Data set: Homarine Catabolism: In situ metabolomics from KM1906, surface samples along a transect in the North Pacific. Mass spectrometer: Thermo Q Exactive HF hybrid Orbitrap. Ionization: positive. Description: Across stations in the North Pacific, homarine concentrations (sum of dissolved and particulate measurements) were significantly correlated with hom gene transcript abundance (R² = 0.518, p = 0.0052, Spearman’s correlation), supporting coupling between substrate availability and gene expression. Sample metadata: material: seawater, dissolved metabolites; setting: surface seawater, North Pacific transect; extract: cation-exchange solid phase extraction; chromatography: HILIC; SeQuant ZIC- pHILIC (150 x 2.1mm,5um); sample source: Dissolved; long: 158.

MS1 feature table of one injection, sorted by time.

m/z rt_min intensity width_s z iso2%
246.243 5.98 2.1e4 35 - -
432.238 5.98 1.7e4 20 - -
170.154 5.98 1.7e4 66 - -
396.395 5.98 1.7e4 12 - -
140.011 5.98 1.6e4 10 - -
195.027 5.99 6.4e4 30 - -
350.327 5.99 1.8e4 12 - -
456.883 5.99 1.8e4 9 - -
173.130 6.01 2.4e4 17 - -
84.081 6.01 2.3e4 12 - -
181.015 6.01 2.1e4 53 - -
356.280 6.01 1.9e4 43 - -
88.096 6.01 1.9e4 36 - -
227.505 6.01 1.8e4 18 - -
153.127 6.02 2.0e4 25 - -
259.169 6.02 2.0e4 29 - -
284.295 6.02 1.6e4 47 - -
193.002 6.04 4.0e4 175 - -
194.997 6.04 1.8e4 27 - -
216.159 6.04 1.7e4 15 - -
288.253 6.04 1.6e4 7 - -
113.079 6.04 1.6e4 13 - -
148.087 6.04 1.6e4 19 - -
313.143 6.05 9.1e4 460 - -
185.117 6.05 1.9e4 12 - -
108.045 6.05 1.7e4 49 - -
234.134 6.05 1.6e4 13 - -
289.248 6.07 2.8e4 85 - -
127.125 6.07 2.7e4 38 - -
312.229 6.07 2.2e4 35 - -
106.066 6.07 1.8e4 29 - -
339.088 6.10 2.1e4 45 - -
278.203 6.10 1.8e4 21 - -
114.067 6.10 1.6e4 8 - -
85.051 6.10 1.5e4 15 - -
366.373 6.12 1.5e4 26 - -
187.126 6.13 2.6e4 94 - -
164.046 6.13 1.7e4 25 - -
105.070 6.15 1.7e4 30 - -
104.107 6.15 1.6e4 10 - -
